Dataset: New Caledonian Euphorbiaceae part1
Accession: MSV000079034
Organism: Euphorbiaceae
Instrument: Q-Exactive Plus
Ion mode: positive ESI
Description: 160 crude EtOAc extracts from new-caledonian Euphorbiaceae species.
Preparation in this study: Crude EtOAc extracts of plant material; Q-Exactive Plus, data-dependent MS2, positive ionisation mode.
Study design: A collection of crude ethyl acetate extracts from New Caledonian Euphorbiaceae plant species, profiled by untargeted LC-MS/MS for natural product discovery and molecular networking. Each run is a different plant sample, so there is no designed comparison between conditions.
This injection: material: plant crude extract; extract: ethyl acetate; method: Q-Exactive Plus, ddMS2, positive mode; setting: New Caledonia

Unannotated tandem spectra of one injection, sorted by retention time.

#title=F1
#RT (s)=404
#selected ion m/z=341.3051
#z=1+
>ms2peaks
55.055  96
57.034  259
57.071  999
67.055  135
69.071  183
71.086  756
81.070  225
83.086  185
85.102  446
89.060  49
95.086  331
97.101  151
103.076  35
109.102  154
111.117  41
123.117  68
341.305  82
//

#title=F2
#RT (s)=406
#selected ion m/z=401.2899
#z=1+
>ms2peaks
57.071  878
67.055  234
69.070  253
71.050  120
71.086  824
81.034  140
81.070  457
83.086  309
85.102  481
95.086  641
97.029  999
97.102  153
99.044  596
109.029  221
109.101  416
123.117  123
127.039  256
283.263  124
//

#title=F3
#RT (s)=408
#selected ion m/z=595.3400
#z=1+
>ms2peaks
126.103  81
204.112  53
480.215  209
481.216  31
494.230  55
495.239  338
496.247  213
511.271  779
512.274  110
513.251  70
513.281  60
529.281  999
530.285  138
531.297  478
532.299  69
571.328  72
//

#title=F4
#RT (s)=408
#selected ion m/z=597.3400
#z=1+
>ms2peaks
126.103  111
481.221  124
482.214  220
495.238  64
496.242  230
497.240  380
498.244  215
511.267  46
512.275  356
513.268  767
514.271  128
515.250  60
529.283  65
530.286  456
531.280  999
532.295  280
533.295  468
534.292  68
//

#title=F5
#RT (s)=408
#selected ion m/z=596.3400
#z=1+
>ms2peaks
126.103  56
480.217  242
481.220  118
482.212  57
494.233  82
495.241  418
496.246  398
497.245  170
498.249  49
511.272  771
512.276  434
513.270  294
514.257  38
529.283  999
530.287  568
531.293  633
532.302  249
533.295  141
//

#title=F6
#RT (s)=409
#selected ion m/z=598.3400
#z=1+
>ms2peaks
121.102  48
126.103  143
240.135  49
482.214  221
483.215  144
496.231  81
497.238  396
498.243  400
499.246  133
513.269  718
514.272  498
515.269  186
516.281  42
531.280  999
532.283  673
533.293  541
534.298  315
535.293  62
//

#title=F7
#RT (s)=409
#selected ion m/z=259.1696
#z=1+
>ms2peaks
81.070  43
95.086  41
105.070  42
107.086  69
119.086  58
131.086  63
133.101  49
143.086  81
145.101  89
157.102  120
171.117  175
175.112  72
177.091  41
185.133  58
213.164  999
214.167  74
231.174  72
259.170  120
//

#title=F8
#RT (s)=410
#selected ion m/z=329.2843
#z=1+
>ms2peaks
75.027  447
81.070  783
93.037  539
93.070  461
95.086  999
107.086  610
109.102  869
119.086  507
121.101  851
123.117  402
133.101  541
135.117  500
147.117  664
159.117  399
161.133  826
175.148  410
187.149  528
189.164  457
//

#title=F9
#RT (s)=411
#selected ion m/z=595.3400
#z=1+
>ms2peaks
84.081  32
126.102  95
204.113  33
309.098  36
480.216  233
481.218  38
494.233  69
495.240  351
496.247  192
511.270  830
512.273  114
513.253  74
513.281  90
529.281  999
530.285  153
531.297  469
532.299  63
571.326  73
//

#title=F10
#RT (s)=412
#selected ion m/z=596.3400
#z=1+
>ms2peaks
84.081  47
126.102  139
303.087  41
480.215  266
481.219  122
494.230  71
495.239  365
496.245  308
497.243  175
498.246  48
511.270  750
512.274  389
513.267  296
529.281  999
530.284  527
531.290  587
532.299  255
533.295  102
//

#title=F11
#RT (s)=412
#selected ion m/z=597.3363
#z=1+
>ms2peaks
126.102  207
208.143  59
481.218  105
482.212  170
495.233  60
496.243  218
497.237  344
498.242  198
512.274  320
513.267  659
514.266  157
515.243  58
529.279  53
530.285  470
531.278  999
532.293  255
533.293  409
534.294  48
//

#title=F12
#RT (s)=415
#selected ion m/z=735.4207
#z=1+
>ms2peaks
126.103  59
161.060  45
193.086  81
237.085  36
253.080  46
441.237  137
457.232  999
458.235  97
471.210  39
499.243  40
513.259  50
514.266  57
678.345  35
679.357  90
735.420  421
//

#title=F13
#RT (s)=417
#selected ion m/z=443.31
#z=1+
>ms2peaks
94.066  66
149.058  72
164.082  999
165.085  139
182.092  210
//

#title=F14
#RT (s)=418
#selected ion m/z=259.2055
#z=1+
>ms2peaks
69.070  260
71.050  213
85.065  203
95.086  188
107.086  168
119.086  366
121.101  167
123.117  299
133.101  241
145.101  276
157.101  167
159.117  330
161.132  252
171.117  194
175.148  999
185.133  190
201.164  317
259.206  453
//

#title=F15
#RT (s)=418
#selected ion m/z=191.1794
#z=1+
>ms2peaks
55.055  63
67.055  51
69.070  228
79.055  48
81.070  103
83.086  126
93.070  186
95.086  652
97.102  105
107.086  389
109.101  326
121.101  713
122.105  43
123.117  62
135.117  576
136.120  37
149.132  149
191.179  999
//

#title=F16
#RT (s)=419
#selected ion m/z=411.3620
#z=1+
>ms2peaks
81.070  417
93.070  247
95.086  999
107.086  638
109.101  505
119.086  301
121.101  614
123.117  190
133.101  227
135.117  420
147.117  197
149.132  530
161.132  269
163.148  885
175.148  310
177.164  318
189.164  434
203.179  344
//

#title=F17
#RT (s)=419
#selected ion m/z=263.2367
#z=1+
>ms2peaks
55.055  128
67.055  715
69.070  213
79.055  150
81.070  999
83.086  235
93.070  231
95.086  967
107.086  197
109.101  512
121.101  201
123.117  259
133.101  202
135.117  138
147.117  164
161.132  141
245.226  184
263.237  192
//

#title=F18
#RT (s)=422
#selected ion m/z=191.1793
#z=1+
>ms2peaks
55.055  89
57.071  54
67.055  54
69.070  238
79.055  52
81.070  146
83.086  139
93.070  209
95.086  772
97.102  119
107.086  474
109.101  380
121.101  897
123.117  83
135.081  53
135.117  732
149.132  175
191.179  999
//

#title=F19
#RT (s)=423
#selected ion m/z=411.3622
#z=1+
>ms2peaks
81.070  408
93.070  255
95.086  999
107.086  620
109.101  496
119.085  253
121.101  565
123.117  199
133.101  214
135.117  397
147.117  222
149.132  462
161.132  270
163.148  858
175.148  285
177.163  217
189.163  401
203.179  296
//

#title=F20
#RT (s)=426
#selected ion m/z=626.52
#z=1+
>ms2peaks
84.081  84
109.076  38
204.113  999
205.117  505
206.125  52
589.492  104
590.495  35
607.503  370
608.506  142
//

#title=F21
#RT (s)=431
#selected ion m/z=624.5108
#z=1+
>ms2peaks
147.117  33
164.082  33
204.113  999
205.118  184
206.129  38
397.383  34
588.488  61
589.492  43
606.500  263
607.503  209
//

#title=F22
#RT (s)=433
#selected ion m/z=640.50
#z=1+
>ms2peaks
84.081  89
126.103  35
166.098  39
190.134  129
191.138  56
194.129  999
195.133  44
372.192  88
373.195  100
640.496  306
//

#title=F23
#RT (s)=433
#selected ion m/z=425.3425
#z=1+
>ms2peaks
69.071  189
81.070  325
83.086  185
93.070  217
95.086  735
107.086  527
109.102  999
119.086  381
121.101  791
123.117  272
133.101  608
135.117  439
147.117  438
149.133  319
161.133  497
175.148  345
189.164  278
203.180  231
//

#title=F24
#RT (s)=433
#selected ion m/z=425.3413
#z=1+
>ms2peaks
69.070  199
81.070  341
83.086  179
93.070  250
95.086  763
107.086  529
109.101  999
119.085  413
121.101  914
123.117  288
133.101  563
135.117  464
147.117  421
149.132  274
161.132  498
175.148  333
189.164  243
203.180  220
//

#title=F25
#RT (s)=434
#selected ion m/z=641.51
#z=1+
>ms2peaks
84.081  96
126.103  38
190.134  82
191.138  68
194.129  999
195.133  127
//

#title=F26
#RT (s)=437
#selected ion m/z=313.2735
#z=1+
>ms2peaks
55.055  85
57.034  263
57.071  999
67.055  132
69.070  174
71.086  708
81.070  223
83.086  203
85.102  452
89.060  53
95.086  358
97.102  94
103.076  47
109.101  154
123.117  51
313.273  93
//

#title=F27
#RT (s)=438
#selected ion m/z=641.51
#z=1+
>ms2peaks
84.081  96
194.129  999
195.132  129
//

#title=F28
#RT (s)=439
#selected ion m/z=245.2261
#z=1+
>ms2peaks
69.070  204
81.070  215
95.086  399
107.086  244
109.101  389
119.086  192
121.101  285
123.117  277
133.101  172
135.117  296
147.117  201
149.132  335
161.132  309
163.148  429
175.148  479
189.164  535
203.179  221
245.226  999
//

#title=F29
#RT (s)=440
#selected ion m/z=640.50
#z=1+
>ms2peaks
84.081  86
126.103  33
190.134  40
194.129  999
195.132  30
640.495  115
//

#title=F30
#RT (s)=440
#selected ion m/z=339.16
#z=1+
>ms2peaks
132.995  159
155.016  143
159.011  185
167.016  131
171.011  207
172.990  288
173.027  145
174.990  121
176.985  575
183.047  124
185.027  170
187.006  404
189.006  219
191.001  999
201.021  189
203.001  146
205.016  236
227.037  180
//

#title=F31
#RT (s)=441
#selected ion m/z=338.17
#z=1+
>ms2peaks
131.000  191
143.000  165
153.021  150
157.016  233
165.021  156
167.037  159
169.016  230
170.995  315
171.032  173
174.990  567
176.985  139
183.032  159
185.011  404
189.006  999
191.001  270
199.027  187
203.021  247
225.042  179
//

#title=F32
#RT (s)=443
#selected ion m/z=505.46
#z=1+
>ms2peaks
69.071  40
72.081  44
142.098  523
143.101  41
180.150  48
198.160  37
208.145  212
209.148  43
226.155  999
227.158  180
//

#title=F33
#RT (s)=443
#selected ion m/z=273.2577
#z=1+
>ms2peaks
69.071  423
81.070  745
93.070  337
95.086  998
107.086  576
109.101  999
121.101  706
123.117  657
135.117  597
147.117  305
149.133  854
161.133  485
163.148  469
177.164  302
189.164  450
203.180  301
217.195  391
273.258  446
//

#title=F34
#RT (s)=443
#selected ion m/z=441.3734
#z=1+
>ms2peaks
69.071  193
81.070  301
93.070  159
95.086  572
107.086  274
109.101  999
119.086  168
121.101  475
123.117  301
133.101  252
135.117  344
137.133  157
147.117  238
149.132  173
161.132  209
163.148  168
175.148  212
189.164  156
//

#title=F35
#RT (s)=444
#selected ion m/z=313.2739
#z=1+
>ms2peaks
55.055  83
57.034  299
57.071  999
67.055  144
69.071  146
71.086  735
81.070  222
83.086  192
85.102  443
89.060  54
95.086  341
97.102  98
103.076  56
109.102  174
123.117  62
313.274  117
//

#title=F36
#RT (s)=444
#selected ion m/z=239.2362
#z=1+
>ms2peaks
55.055  162
57.070  999
67.055  361
69.070  199
71.086  584
81.070  414
83.086  255
85.065  31
85.101  263
89.060  56
95.086  614
97.101  102
109.101  220
123.117  45
//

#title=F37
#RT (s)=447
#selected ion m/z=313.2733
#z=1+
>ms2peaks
55.055  84
57.034  295
57.071  999
67.055  163
69.070  166
71.086  787
81.070  289
83.086  200
85.102  452
89.060  72
90.055  67
95.086  393
97.102  124
103.076  63
109.102  205
123.117  47
218.868  64
313.274  123
//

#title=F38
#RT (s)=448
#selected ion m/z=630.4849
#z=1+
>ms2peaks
55.055  30
57.071  42
64.046  36
69.071  57
83.086  40
126.103  37
192.077  81
210.088  999
211.091  35
224.103  133
292.166  45
334.176  946
335.179  59
352.187  231
//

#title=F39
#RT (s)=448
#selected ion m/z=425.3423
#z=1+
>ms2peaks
69.071  415
81.071  459
95.086  975
107.086  506
109.102  999
111.117  302
119.086  548
121.102  609
123.117  442
133.101  390
135.117  519
137.133  357
147.117  299
149.133  349
161.133  320
173.133  348
269.226  397
283.242  372
//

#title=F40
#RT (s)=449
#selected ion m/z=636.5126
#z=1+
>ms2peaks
126.103  43
150.102  70
165.091  141
174.102  38
189.126  59
190.134  999
191.137  37
206.129  47
208.144  378
578.468  121
618.499  55
636.512  178
//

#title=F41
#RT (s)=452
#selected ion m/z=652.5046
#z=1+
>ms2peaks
109.076  60
165.091  90
203.107  36
204.113  999
205.117  53
206.129  35
208.144  109
224.139  107
226.155  123
//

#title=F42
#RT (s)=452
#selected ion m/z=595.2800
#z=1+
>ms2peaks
448.221  43
460.222  47
461.229  143
462.235  152
463.240  35
493.258  46
506.223  81
533.256  82
534.258  999
535.261  361
565.239  39
595.282  333
//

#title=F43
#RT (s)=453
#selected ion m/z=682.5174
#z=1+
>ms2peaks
60.045  46
64.014  48
84.081  37
95.086  33
126.102  48
165.090  61
166.133  34
180.113  84
194.129  196
211.107  34
214.118  50
222.123  42
254.149  999
255.153  53
469.403  40
608.477  156
622.492  34
682.515  154
//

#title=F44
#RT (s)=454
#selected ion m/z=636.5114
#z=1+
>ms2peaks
84.081  37
165.091  38
174.102  70
180.149  91
189.126  101
190.134  266
206.129  46
208.144  999
209.148  149
//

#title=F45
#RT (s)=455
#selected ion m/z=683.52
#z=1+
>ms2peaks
60.045  47
126.103  37
194.129  221
211.109  45
222.124  33
254.151  999
255.154  164
608.480  35
683.522  85
//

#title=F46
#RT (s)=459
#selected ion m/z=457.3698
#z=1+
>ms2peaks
81.071  227
95.086  633
107.086  261
109.102  639
119.086  219
121.102  324
123.117  230
133.101  453
135.117  277
147.117  189
149.133  206
175.148  240
189.164  307
191.180  253
287.237  213
409.347  454
421.348  939
439.358  999
//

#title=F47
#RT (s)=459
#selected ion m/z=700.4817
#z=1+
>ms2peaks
84.081  49
126.103  95
150.066  35
165.091  370
180.113  999
181.117  34
192.113  179
208.108  46
243.102  56
254.106  174
272.116  676
277.062  54
279.078  37
543.360  58
576.453  288
577.454  42
608.479  485
609.482  72
//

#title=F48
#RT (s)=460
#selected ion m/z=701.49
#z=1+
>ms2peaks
84.081  44
126.103  86
150.066  47
165.091  369
180.113  999
181.117  89
192.113  178
208.108  61
243.102  66
254.106  173
272.116  590
273.120  84
274.113  69
277.063  53
576.454  240
577.457  120
608.479  355
609.483  188
//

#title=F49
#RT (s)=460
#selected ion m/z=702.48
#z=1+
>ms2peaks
126.103  101
165.091  376
166.094  63
180.113  999
181.117  151
192.113  185
208.108  54
243.102  66
254.106  62
256.103  115
272.116  256
273.120  143
274.113  458
576.454  212
577.457  178
608.480  312
609.483  241
610.485  85
//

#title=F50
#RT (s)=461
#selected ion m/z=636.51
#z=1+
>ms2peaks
166.098  215
167.101  94
180.150  122
208.145  999
209.148  144
240.134  64
//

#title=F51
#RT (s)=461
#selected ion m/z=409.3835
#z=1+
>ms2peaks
69.070  395
81.070  658
83.086  283
95.086  999
107.086  456
109.102  889
119.086  253
121.101  528
123.117  572
133.101  290
135.117  434
137.133  508
147.117  312
149.133  396
161.132  264
163.148  391
175.148  347
203.179  235
//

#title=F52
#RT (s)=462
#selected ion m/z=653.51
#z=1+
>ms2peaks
109.076  50
126.103  41
165.091  32
184.108  35
189.090  37
204.113  999
205.117  165
206.129  47
208.145  130
226.155  162
240.171  41
//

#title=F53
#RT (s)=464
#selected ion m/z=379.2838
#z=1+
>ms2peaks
91.055  32
93.070  210
95.049  33
95.086  37
105.070  45
107.086  432
109.101  40
119.086  42
121.065  114
123.044  32
133.101  536
135.117  199
137.060  36
151.111  46
161.096  529
179.106  999
180.110  36
197.117  49
//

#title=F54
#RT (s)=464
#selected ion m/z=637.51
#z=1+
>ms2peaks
165.091  538
166.097  194
167.102  64
180.150  45
208.145  999
209.148  144
//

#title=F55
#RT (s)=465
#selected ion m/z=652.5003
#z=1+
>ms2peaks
109.076  46
165.091  105
166.097  33
184.108  44
192.113  183
204.113  999
205.117  116
208.145  583
224.140  37
356.197  37
468.392  60
634.491  30
//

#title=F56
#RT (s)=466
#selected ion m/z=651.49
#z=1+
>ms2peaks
84.081  34
109.076  43
151.075  30
165.091  59
166.098  61
182.093  35
192.113  65
204.113  999
205.117  121
206.129  43
208.145  234
222.124  41
224.140  48
467.389  159
468.392  82
632.480  42
633.482  46
//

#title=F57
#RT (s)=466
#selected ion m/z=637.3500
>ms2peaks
84.081  33
95.086  33
126.103  116
165.091  489
166.097  185
167.101  64
180.149  44
206.129  31
208.144  999
209.148  110
304.097  46
509.292  34
//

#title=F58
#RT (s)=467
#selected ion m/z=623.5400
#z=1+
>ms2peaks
126.103  35
142.098  97
147.117  31
180.150  126
194.129  58
208.145  999
209.148  156
//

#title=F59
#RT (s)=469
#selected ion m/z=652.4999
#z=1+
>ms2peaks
84.081  40
165.091  37
184.108  56
204.113  211
205.116  53
208.144  456
224.139  999
225.142  44
//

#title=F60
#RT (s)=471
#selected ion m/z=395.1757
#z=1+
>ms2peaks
57.070  39
69.070  41
81.070  41
95.086  39
98.097  999
174.990  32
182.154  153
189.005  36
311.117  560
312.120  33
395.175  32
//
